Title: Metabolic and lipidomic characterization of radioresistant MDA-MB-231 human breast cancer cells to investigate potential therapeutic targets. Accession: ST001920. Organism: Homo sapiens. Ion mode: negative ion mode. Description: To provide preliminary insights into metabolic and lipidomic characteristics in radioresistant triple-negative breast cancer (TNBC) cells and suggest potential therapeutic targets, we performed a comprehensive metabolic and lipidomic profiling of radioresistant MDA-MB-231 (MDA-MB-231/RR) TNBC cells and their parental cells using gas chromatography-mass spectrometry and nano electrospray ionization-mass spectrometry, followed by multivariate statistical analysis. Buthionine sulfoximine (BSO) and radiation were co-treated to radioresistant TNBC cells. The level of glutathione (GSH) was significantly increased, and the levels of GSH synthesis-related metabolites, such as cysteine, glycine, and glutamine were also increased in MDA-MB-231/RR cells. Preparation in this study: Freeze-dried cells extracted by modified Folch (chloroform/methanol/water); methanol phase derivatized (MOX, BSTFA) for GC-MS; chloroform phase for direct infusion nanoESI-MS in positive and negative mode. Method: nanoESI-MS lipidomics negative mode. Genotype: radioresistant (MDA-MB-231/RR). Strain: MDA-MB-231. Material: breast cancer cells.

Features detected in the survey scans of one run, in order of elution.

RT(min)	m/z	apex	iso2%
0.58	591.6	2.9e3	-
0.58	1014.6	2.6e3	-
0.58	484.3	2.5e3	-
0.59	806.8	5.3e3	-
0.59	607.6	4.5e3	-
0.59	762.4	4.1e3	-
0.59	834.4	3.5e3	-
0.59	861.7	2.6e3	-
0.59	694.5	2.4e3	-
0.59	1058.2	2.4e3	-
0.59	863.6	4.3e3	-
0.59	804.4	3.6e3	-
0.59	550.8	3.1e3	-
0.59	758.8	3.1e3	-
0.59	508.3	2.6e3	-
0.59	508.1	2.4e3	-
0.59	719.6	4.5e3	-
0.59	591.2	3.5e3	-
0.59	633.9	3.3e3	-
0.59	791.6	3.0e3	-
0.59	1060.7	2.8e3	-
0.59	1087.5	2.8e3	-
0.59	556.9	5.5e3	-
0.59	613.9	5.3e3	-
0.59	820.4	2.6e3	-
0.59	837.4	2.5e3	-
0.60	539.3	5.4e3	-
0.60	1088.3	4.1e3	-
0.60	810.3	4.0e3	-
0.60	589.1	3.9e3	-
0.60	764.5	3.5e3	-
0.60	777.5	3.0e3	-
0.60	635.0	3.0e3	-
0.60	638.4	2.5e3	-
0.60	595.0	5.1e3	-
0.60	534.0	4.2e3	-
0.60	595.7	3.8e3	-
0.60	1088.8	2.8e3	-
0.60	616.0	6.4e3	-
0.60	567.1	4.9e3	-
0.60	580.3	4.9e3	-
0.60	567.9	4.2e3	-
0.60	834.5	3.8e3	-
0.60	1062.4	3.7e3	-
0.60	831.7	3.4e3	-
0.60	605.3	3.1e3	-
0.60	1012.5	2.7e3	-
0.60	830.8	2.6e3	-
0.60	636.8	2.5e3	-
0.60	818.3	6.2e3	-
0.60	809.7	4.5e3	-
0.60	750.5	4.2e3	-
0.60	864.5	3.6e3	-
0.60	567.6	3.4e3	-
0.60	626.1	3.3e3	-
0.60	630.0	2.9e3	-
0.60	746.5	2.4e3	-
0.60	609.7	5.7e3	-
0.60	718.6	5.6e3	-
0.60	785.0	5.2e3	-
0.60	550.1	4.8e3	-
0.60	557.7	4.0e3	-
0.60	618.1	3.6e3	-
0.60	836.5	3.5e3	-
0.60	634.1	3.5e3	-
0.60	831.6	3.3e3	-
0.60	602.1	2.8e3	-
0.60	830.8	2.6e3	-
0.60	554.5	2.5e3	-
0.61	613.2	5.9e3	-
0.61	576.2	4.8e3	-
0.61	1067.7	3.4e3	-
0.61	861.6	3.4e3	-
0.61	666.2	2.9e3	-
0.61	1087.1	2.4e3	-
0.61	1060.9	2.4e3	-
0.61	1066.0	4.5e3	-
0.61	746.6	3.9e3	-
0.61	693.6	3.5e3	-
0.61	721.5	3.2e3	-
0.61	633.3	3.0e3	-
0.61	844.5	2.7e3	-
0.61	641.3	2.6e3	-
0.61	811.2	2.5e3	-
0.61	619.1	2.5e3	-
0.61	761.1	5.3e3	-
0.61	599.9	3.6e3	-
0.61	577.2	3.5e3	-
0.61	805.7	3.3e3	-
0.61	1061.4	3.1e3	-
0.61	556.1	3.0e3	-
0.61	751.5	2.7e3	-
0.61	605.1	2.7e3	-
0.61	733.5	2.6e3	-
0.61	523.1	2.6e3	-
0.61	1058.5	2.5e3	-
0.61	1066.4	4.3e3	-
0.61	577.0	3.6e3	-
0.61	883.6	3.1e3	-
0.61	1038.0	3.0e3	-
0.61	643.1	2.8e3	-
0.61	1063.6	2.7e3	-
0.61	622.2	2.6e3	-
0.61	601.0	2.5e3	-
0.61	1050.8	2.5e3	-
0.61	862.6	2.4e3	-
0.61	597.6	4.1e3	-
0.61	766.7	3.5e3	-
0.61	507.0	3.3e3	-
0.61	540.3	2.8e3	-
0.61	623.9	2.8e3	-
0.61	550.6	2.6e3	-
0.61	644.1	2.6e3	-
0.61	548.0	2.5e3	-
0.62	593.7	6.5e3	-
0.62	632.7	4.0e3	-
0.62	635.9	3.3e3	-
0.62	512.2	2.5e3	-
0.62	595.3	4.6e3	-
0.62	597.3	4.1e3	-
0.62	773.6	3.6e3	-
0.62	552.1	3.5e3	-
0.62	640.0	2.8e3	-
0.62	606.1	4.4e3	-
0.62	632.0	4.2e3	-
0.62	809.8	4.0e3	-
0.62	540.1	3.6e3	-
0.62	722.6	3.5e3	-
0.62	792.5	3.4e3	-
0.62	634.9	3.1e3	-
0.62	1062.6	3.0e3	-
0.62	1088.6	2.7e3	-
0.62	1013.6	2.5e3	-
0.62	1040.5	3.8e3	-
0.62	511.4	3.5e3	-
0.62	836.5	3.3e3	-
0.62	745.7	3.0e3	-
0.62	1037.8	2.9e3	-
0.63	592.0	5.0e3	-
0.63	749.6	3.8e3	-
0.63	888.6	3.5e3	-
0.63	1039.6	3.3e3	-
0.63	1014.3	3.1e3	-
0.63	639.1	2.8e3	-
0.63	831.2	2.8e3	-
0.63	582.5	6.8e3	-
0.63	819.4	5.4e3	-
0.63	613.8	3.3e3	-
0.63	596.2	6.1e3	-
0.63	1063.6	3.0e3	-
0.63	716.6	2.9e3	-
0.63	1086.2	2.9e3	-
0.63	816.4	2.9e3	-
0.63	609.7	5.1e3	-
0.63	508.7	4.3e3	-
0.63	591.1	4.1e3	-
0.63	766.6	3.6e3	-
0.63	578.8	3.5e3	-
0.63	750.4	2.9e3	-
0.63	866.5	2.8e3	-
0.63	1088.7	2.7e3	-
0.63	776.7	2.7e3	-
0.63	1070.4	2.6e3	-
0.63	789.9	4.9e3	-
0.63	614.1	4.3e3	-
0.63	556.3	3.4e3	-
0.63	745.5	3.0e3	-
0.63	757.3	2.9e3	-
0.63	781.8	2.7e3	-
0.63	569.2	2.7e3	-
0.63	641.6	2.6e3	-
0.63	618.3	2.5e3	-
0.63	624.9	2.4e3	-
0.64	590.2	6.3e3	-
0.64	758.2	5.2e3	-
0.64	759.4	5.1e3	-
0.64	640.0	3.2e3	-
0.64	604.9	2.9e3	-
0.64	818.9	2.8e3	-
0.64	616.0	6.7e3	-
0.64	560.5	6.0e3	-
0.64	612.8	5.1e3	-
0.64	833.7	4.2e3	-
0.64	835.8	3.6e3	-
0.64	1065.4	3.2e3	-
0.64	1069.6	3.1e3	-
0.64	789.6	6.6e3	-
0.64	611.4	6.1e3	-
0.64	835.6	4.9e3	-
0.64	1068.1	4.2e3	-
0.64	550.1	4.1e3	-
0.64	775.6	3.7e3	-
0.64	1066.7	3.5e3	-
0.64	598.3	3.1e3	-
0.64	636.0	3.0e3	-
0.64	1014.7	2.7e3	-
0.64	1038.7	2.7e3	-
0.64	1087.3	2.6e3	-
0.64	778.5	2.6e3	-
0.64	749.6	3.5e3	-
0.64	552.1	3.5e3	-
0.64	861.5	3.3e3	-
0.64	666.2	3.1e3	-
0.64	630.0	2.8e3	-
0.64	1060.4	2.6e3	-
0.64	818.5	6.4e3	-
0.64	776.6	3.9e3	-
0.64	820.5	3.5e3	-
0.64	617.8	2.7e3	-
0.64	569.1	2.6e3	-
0.65	616.2	5.7e3	-
0.65	592.6	3.8e3	-
0.65	1040.7	3.5e3	-
0.65	750.8	3.2e3	-
0.65	864.6	3.0e3	-
0.65	888.6	2.8e3	-
0.65	886.3	3.3e3	-
0.65	1063.8	3.0e3	-
0.65	642.1	2.8e3	-
0.65	865.7	2.8e3	-
0.65	639.1	2.6e3	-
0.65	1013.8	2.4e3	-
0.65	559.3	6.2e3	-
0.65	785.1	5.7e3	-
0.65	806.9	5.0e3	-
0.65	790.3	4.8e3	-
0.65	819.6	3.8e3	-
0.65	579.0	3.5e3	-
0.65	762.1	3.4e3	-
0.65	1039.0	2.8e3	-
0.65	1014.6	2.8e3	-
0.65	1085.0	2.4e3	-
0.65	582.3	6.6e3	-
0.65	578.4	4.8e3	-
0.65	597.5	3.8e3	-
0.65	721.5	3.6e3	-
0.65	633.6	3.1e3	-
0.65	804.5	2.6e3	-
0.65	1035.5	2.6e3	-
0.65	843.4	2.5e3	-
0.65	636.0	2.4e3	-
0.66	887.6	6.0e3	-
0.66	539.3	5.2e3	-
0.66	558.1	4.6e3	-
0.66	534.3	4.6e3	-
0.66	784.0	4.3e3	-
0.66	539.7	3.7e3	-
0.66	1039.0	2.8e3	-
0.66	623.4	2.4e3	-
0.66	718.6	5.6e3	-
0.66	783.8	4.8e3	-
0.66	576.1	4.6e3	-
0.66	774.5	4.2e3	-
0.66	1064.6	3.4e3	-
0.66	750.4	3.1e3	-
0.66	549.1	3.0e3	-
0.66	1068.7	2.8e3	-
0.66	667.2	2.5e3	-
0.66	810.7	4.0e3	-
0.66	883.6	3.5e3	-
0.66	861.7	3.4e3	-
0.66	835.8	3.1e3	-
0.66	1030.6	2.8e3	-
0.66	1012.3	2.6e3	-
0.66	1042.6	2.5e3	-
0.66	809.4	5.1e3	-
0.66	863.6	4.6e3	-
0.66	613.6	4.3e3	-
0.66	791.3	3.9e3	-
0.66	615.1	3.6e3	-
0.66	1037.6	2.6e3	-
0.66	637.2	2.5e3	-
0.66	775.5	4.6e3	-
0.66	750.6	4.4e3	-
0.66	819.3	3.9e3	-
0.66	1042.5	3.5e3	-
0.66	601.1	3.4e3	-
0.66	619.0	2.7e3	-
0.67	557.0	6.3e3	-
0.67	538.3	5.2e3	-
0.67	758.3	4.9e3	-
0.67	567.4	4.5e3	-
0.67	600.2	3.7e3	-
0.67	640.7	2.9e3	-
0.67	638.1	2.7e3	-
0.67	743.6	2.7e3	-
0.67	1036.9	2.5e3	-
0.67	589.7	4.6e3	-
0.67	634.5	3.2e3	-
0.67	764.6	2.9e3	-
0.67	636.9	2.6e3	-
0.67	746.6	2.4e3	-
0.67	578.1	6.2e3	-
0.67	761.4	5.6e3	-
0.67	580.2	5.3e3	-
0.67	835.5	4.2e3	-
0.67	595.1	4.2e3	-
0.67	550.3	4.0e3	-
0.67	887.8	3.8e3	-
0.67	805.4	3.8e3	-
0.67	556.3	3.2e3	-
0.67	774.6	3.1e3	-
0.67	693.5	2.7e3	-
0.67	548.2	2.6e3	-
0.67	773.7	2.6e3	-
0.67	1089.7	2.5e3	-
0.67	748.7	6.3e3	-
0.67	593.1	3.6e3	-
0.67	764.4	2.7e3	-
0.67	624.1	2.6e3	-
0.67	718.6	6.0e3	-
0.67	556.5	4.5e3	-
0.67	1041.9	2.9e3	-
0.67	1041.1	2.5e3	-
0.68	634.9	3.0e3	-
0.68	818.9	2.4e3	-
0.68	511.3	4.0e3	-
0.68	632.9	3.5e3	-
0.68	624.3	3.3e3	-
0.68	883.6	2.9e3	-
0.68	886.7	4.7e3	-
0.68	592.1	4.6e3	-
0.68	597.2	4.5e3	-
0.68	539.9	3.2e3	-
0.68	512.3	2.9e3	-
0.68	776.5	2.8e3	-
0.68	628.4	2.7e3	-
0.68	838.4	2.4e3	-
0.68	607.3	5.9e3	-
0.68	590.2	4.7e3	-
0.68	568.0	4.2e3	-
0.69	759.3	4.3e3	-
0.69	630.5	3.2e3	-
0.69	819.5	3.2e3	-
0.69	512.0	2.8e3	-
0.69	613.0	6.0e3	-
0.69	595.0	5.1e3	-
0.69	806.1	3.8e3	-
0.69	606.1	3.6e3	-
0.69	750.6	3.5e3	-
0.69	590.1	6.0e3	-
0.69	886.2	2.8e3	-
0.69	576.7	2.8e3	-
0.69	1064.2	2.7e3	-
0.70	887.6	4.8e3	-
0.70	589.1	4.6e3	-
0.70	616.4	4.0e3	-
0.70	581.8	3.7e3	-
0.70	588.9	3.6e3	-
0.70	761.0	5.7e3	-
0.70	550.3	3.9e3	-
0.70	579.1	3.6e3	-
0.70	568.7	3.4e3	-
0.70	568.2	5.3e3	-
0.70	510.6	4.5e3	-
0.70	747.6	6.4e3	-
0.70	612.6	6.1e3	-
0.70	511.1	5.6e3	-
0.70	509.0	5.6e3	-
0.70	792.6	2.7e3	-
0.70	1068.7	2.4e3	-
0.70	789.2	5.7e3	-
0.70	576.4	3.5e3	-
0.70	614.8	3.0e3	-
0.70	820.4	2.6e3	-
0.70	1062.2	2.6e3	-
0.71	549.2	2.8e3	-
0.71	832.6	2.6e3	-
0.71	640.3	2.6e3	-
0.71	863.6	4.4e3	-
0.71	567.3	4.4e3	-
0.71	552.1	3.6e3	-
0.71	509.5	3.5e3	-
0.71	1062.6	3.4e3	-
0.71	636.1	3.0e3	-
0.71	512.0	2.6e3	-
0.72	557.0	5.6e3	-
0.72	576.0	4.6e3	-
0.72	534.1	3.7e3	-
0.72	666.1	2.7e3	-
0.72	763.4	2.5e3	-
0.72	582.6	6.9e3	-
0.72	790.4	6.0e3	-
0.72	579.7	3.6e3	-
0.72	617.1	3.0e3	-
0.72	859.5	2.6e3	-
0.72	628.2	2.5e3	-
0.72	747.5	6.0e3	-
0.72	789.3	5.8e3	-
0.72	592.2	4.5e3	-
0.72	582.0	4.4e3	-
0.72	630.3	3.8e3	-
0.72	784.5	3.5e3	-
0.72	540.3	3.5e3	-
0.72	1041.0	3.5e3	-
0.72	510.1	3.3e3	-
0.72	1012.5	2.9e3	-
0.72	746.5	2.7e3	-
0.72	742.5	2.7e3	-
0.72	561.7	5.9e3	-
